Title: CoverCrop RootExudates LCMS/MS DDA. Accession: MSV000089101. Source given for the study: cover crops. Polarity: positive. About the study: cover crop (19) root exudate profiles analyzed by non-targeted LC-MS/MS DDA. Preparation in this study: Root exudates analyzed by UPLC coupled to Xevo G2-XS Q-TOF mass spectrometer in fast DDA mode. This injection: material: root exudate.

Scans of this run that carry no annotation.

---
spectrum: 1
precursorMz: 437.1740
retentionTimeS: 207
productMz: [165.067, 215.086, 189.066, 392.109, 347.182, 277.087, 398.664, 199.044, 328.159, 394.235, 182.048, 98.026, 151.080, 206.151]
int: [999, 936, 687, 587, 575, 537, 500, 487, 475, 462, 437, 424, 412, 412]

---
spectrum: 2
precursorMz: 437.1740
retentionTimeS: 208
productMz: [349.198, 380.183, 113.056, 162.047, 260.091, 313.055, 341.142, 321.066, 369.056, 273.172, 394.262, 302.165, 323.152, 228.109]
int: [999, 729, 696, 696, 584, 505, 483, 449, 449, 415, 415, 404, 393, 382]

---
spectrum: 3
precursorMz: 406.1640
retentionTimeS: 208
productMz: [389.199, 406.159, 190.134, 363.165, 225.104, 244.157, 254.072, 389.181, 361.195, 100.116, 127.043, 110.097, 139.075, 145.065]
int: [999, 976, 880, 880, 850, 834, 790, 776, 763, 760, 745, 716, 701, 656]

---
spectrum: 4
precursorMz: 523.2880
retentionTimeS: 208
productMz: [283.100, 237.116, 165.054, 211.082, 462.385, 111.075, 422.135, 506.215, 189.019, 294.115, 480.187, 215.147, 262.095, 332.068]
int: [999, 571, 523, 504, 504, 409, 399, 382, 362, 362, 352, 342, 342, 342]

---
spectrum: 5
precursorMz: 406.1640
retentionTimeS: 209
productMz: [361.182, 174.148, 201.148, 272.148, 238.015, 265.135, 257.136, 257.154, 237.139, 388.212, 189.089, 190.123, 119.088, 237.052]
int: [999, 972, 878, 758, 746, 722, 721, 710, 686, 613, 565, 541, 529, 469]

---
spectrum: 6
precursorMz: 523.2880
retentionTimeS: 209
productMz: [174.157, 463.128, 390.112, 296.013, 116.108, 444.199, 523.281, 113.098, 298.147, 349.853, 183.099, 505.100, 275.111, 222.152]
int: [999, 922, 820, 704, 576, 576, 525, 500, 500, 487, 474, 461, 436, 423]

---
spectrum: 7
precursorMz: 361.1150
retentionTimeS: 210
productMz: [151.081, 111.085, 114.104, 107.051, 116.113, 284.222, 145.985, 303.135, 345.101, 252.127, 329.994, 111.042, 251.073, 187.052]
int: [999, 658, 528, 508, 487, 447, 423, 423, 382, 374, 366, 333, 325, 309]

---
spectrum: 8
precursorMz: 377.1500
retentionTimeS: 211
productMz: [220.142, 153.028, 101.071, 296.118, 298.174, 112.109, 262.139, 205.135, 218.114, 149.022, 222.094, 132.071, 190.117, 306.075]
int: [999, 936, 759, 745, 721, 708, 683, 594, 582, 569, 569, 556, 519, 519]

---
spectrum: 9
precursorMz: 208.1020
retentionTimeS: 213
productMz: [84.959, 84.965, 152.072, 123.069, 164.073, 126.060, 178.089, 125.074, 107.086, 162.088, 121.093, 96.074, 120.079, 136.084]
int: [999, 519, 253, 175, 161, 131, 109, 73, 73, 69, 67, 66, 65, 59]

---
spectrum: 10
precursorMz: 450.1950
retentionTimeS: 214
productMz: [256.187, 267.195, 100.119, 397.312, 391.321, 432.217, 226.141, 112.114, 332.119, 433.229, 204.054, 338.145, 191.069, 238.138]
int: [999, 697, 591, 541, 492, 492, 484, 451, 435, 427, 402, 353, 336, 328]

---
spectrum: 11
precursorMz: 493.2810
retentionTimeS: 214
productMz: [200.071, 215.140, 303.192, 345.228, 301.075, 71.049, 225.075, 476.243, 269.068, 294.066, 308.183, 451.087, 372.108, 157.050]
int: [999, 999, 932, 833, 766, 733, 733, 733, 666, 632, 616, 616, 599, 549]

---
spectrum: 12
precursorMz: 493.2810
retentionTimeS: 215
productMz: [358.069, 153.073, 345.097, 378.226, 430.209, 433.158, 376.204, 247.058, 476.183, 476.238, 390.161, 306.696, 476.253, 293.085]
int: [999, 876, 684, 643, 616, 616, 588, 575, 561, 547, 534, 492, 492, 479]

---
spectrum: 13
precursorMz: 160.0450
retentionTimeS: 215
productMz: [117.057, 90.049, 129.056, 128.050, 101.039, 116.053, 102.046, 106.068, 89.041, 145.051, 105.071, 115.051, 144.049, 145.060]
int: [999, 427, 419, 350, 277, 276, 270, 261, 257, 172, 131, 109, 108, 105]

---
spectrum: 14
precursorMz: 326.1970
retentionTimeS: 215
productMz: [112.112, 194.160, 228.070, 245.132, 98.096, 213.202, 137.894, 212.108, 151.045, 129.053, 309.171, 187.110, 167.112, 123.081]
int: [999, 649, 597, 552, 530, 522, 514, 500, 462, 425, 417, 410, 380, 373]

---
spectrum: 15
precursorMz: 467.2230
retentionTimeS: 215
productMz: [467.227, 334.194, 268.190, 322.134, 276.089, 114.091, 367.113, 125.051, 207.065, 300.973, 386.109, 157.047, 253.120, 449.227]
int: [999, 616, 436, 423, 373, 368, 305, 292, 292, 286, 286, 274, 268, 268]

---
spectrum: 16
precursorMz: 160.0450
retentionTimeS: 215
productMz: [117.057, 102.047, 106.071, 128.052, 145.091, 129.061, 106.065, 131.062, 115.052, 116.056, 90.046, 130.062, 90.053, 128.063]
int: [999, 368, 320, 294, 254, 249, 228, 201, 198, 194, 191, 161, 150, 130]

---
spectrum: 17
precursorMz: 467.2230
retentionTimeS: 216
productMz: [149.040, 273.098, 338.027, 97.075, 373.067, 143.120, 423.085, 428.099, 150.047, 217.099, 131.115, 387.143, 165.131, 245.120]
int: [999, 388, 373, 365, 365, 328, 321, 268, 261, 261, 253, 253, 246, 246]

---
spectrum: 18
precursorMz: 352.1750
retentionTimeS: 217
productMz: [179.060, 144.953, 114.099, 321.116, 192.057, 209.086, 253.128, 96.964, 218.122, 232.061, 293.177, 181.016, 264.169, 352.170]
int: [999, 918, 675, 675, 639, 621, 612, 585, 522, 513, 495, 486, 486, 486]

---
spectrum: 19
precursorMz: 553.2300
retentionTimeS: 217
productMz: [244.157, 352.286, 293.166, 536.422, 243.133, 407.196, 286.145, 419.160, 536.192, 537.158, 216.072, 252.185, 160.077, 266.183]
int: [999, 525, 505, 494, 474, 454, 414, 414, 414, 373, 363, 343, 333, 333]

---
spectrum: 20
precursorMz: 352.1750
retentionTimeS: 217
productMz: [199.089, 293.189, 133.977, 91.065, 293.171, 307.165, 190.125, 121.032, 83.089, 182.111, 200.118, 254.197, 221.177, 225.080]
int: [999, 959, 779, 749, 736, 736, 696, 683, 670, 657, 631, 618, 605, 605]

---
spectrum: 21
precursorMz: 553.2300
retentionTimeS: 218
productMz: [392.083, 286.134, 318.041, 237.139, 535.408, 310.063, 375.118, 257.143, 345.105, 393.155, 535.265, 310.138, 311.197, 391.168]
int: [999, 605, 514, 443, 401, 380, 352, 345, 324, 317, 317, 303, 303, 303]

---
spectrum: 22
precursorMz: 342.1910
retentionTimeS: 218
productMz: [222.024, 167.047, 87.075, 142.126, 210.056, 126.106, 193.068, 260.157, 117.069, 102.061, 145.076, 261.107, 211.142, 246.135]
int: [999, 186, 139, 137, 135, 98, 98, 92, 84, 83, 74, 72, 69, 69]

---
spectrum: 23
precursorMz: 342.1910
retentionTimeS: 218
productMz: [222.022, 242.141, 222.037, 239.025, 111.047, 177.042, 144.043, 162.002, 261.946, 226.103, 174.066, 260.099, 164.149, 223.022]
int: [999, 166, 152, 123, 97, 96, 91, 89, 88, 86, 83, 81, 78, 76]

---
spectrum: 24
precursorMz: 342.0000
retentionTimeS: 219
productMz: [222.024, 215.052, 223.020, 277.158, 146.025, 268.218, 164.018, 219.070, 70.070, 98.093, 192.013, 245.146, 238.184, 112.110]
int: [999, 137, 84, 81, 75, 73, 63, 61, 59, 58, 57, 50, 49, 47]

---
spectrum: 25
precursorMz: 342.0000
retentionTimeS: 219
productMz: [222.022, 223.029, 215.060, 161.095, 96.060, 235.090, 139.091, 147.096, 121.108, 158.116, 230.226, 324.213, 148.073, 260.098]
int: [999, 127, 112, 108, 81, 75, 69, 62, 61, 58, 58, 58, 56, 56]

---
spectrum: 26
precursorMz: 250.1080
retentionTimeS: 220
productMz: [204.138, 205.143, 133.029, 187.115, 162.095, 186.125, 174.090, 168.110, 148.070, 168.100, 91.050, 136.078, 145.104, 150.088]
int: [999, 133, 107, 90, 88, 81, 81, 81, 79, 69, 59, 56, 54, 53]

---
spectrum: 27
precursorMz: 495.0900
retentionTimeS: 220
productMz: [247.059, 451.130, 451.112, 409.110, 325.109, 271.047, 478.222, 293.179, 248.068, 167.028, 358.661, 396.129, 291.103, 452.126]
int: [999, 515, 254, 155, 116, 91, 86, 84, 74, 72, 70, 69, 64, 63]

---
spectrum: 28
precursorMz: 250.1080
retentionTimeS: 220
productMz: [204.139, 232.133, 133.028, 108.082, 204.106, 186.129, 151.088, 121.087, 160.078, 168.109, 164.079, 103.059, 150.094, 134.060]
int: [999, 178, 129, 99, 95, 93, 90, 89, 87, 86, 72, 71, 67, 63]

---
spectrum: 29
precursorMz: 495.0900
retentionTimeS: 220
productMz: [247.061, 451.125, 409.112, 271.048, 268.164, 455.149, 320.201, 476.274, 452.129, 358.283, 396.181, 289.074, 321.109, 325.110]
int: [999, 569, 191, 148, 135, 104, 95, 85, 84, 75, 73, 72, 72, 72]

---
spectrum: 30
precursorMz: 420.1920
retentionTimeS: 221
productMz: [121.048, 101.069, 375.246, 208.152, 227.043, 358.135, 254.091, 157.086, 164.001, 143.113, 402.207, 186.928, 107.085, 277.045]
int: [999, 831, 598, 583, 570, 561, 547, 518, 518, 452, 430, 416, 408, 408]
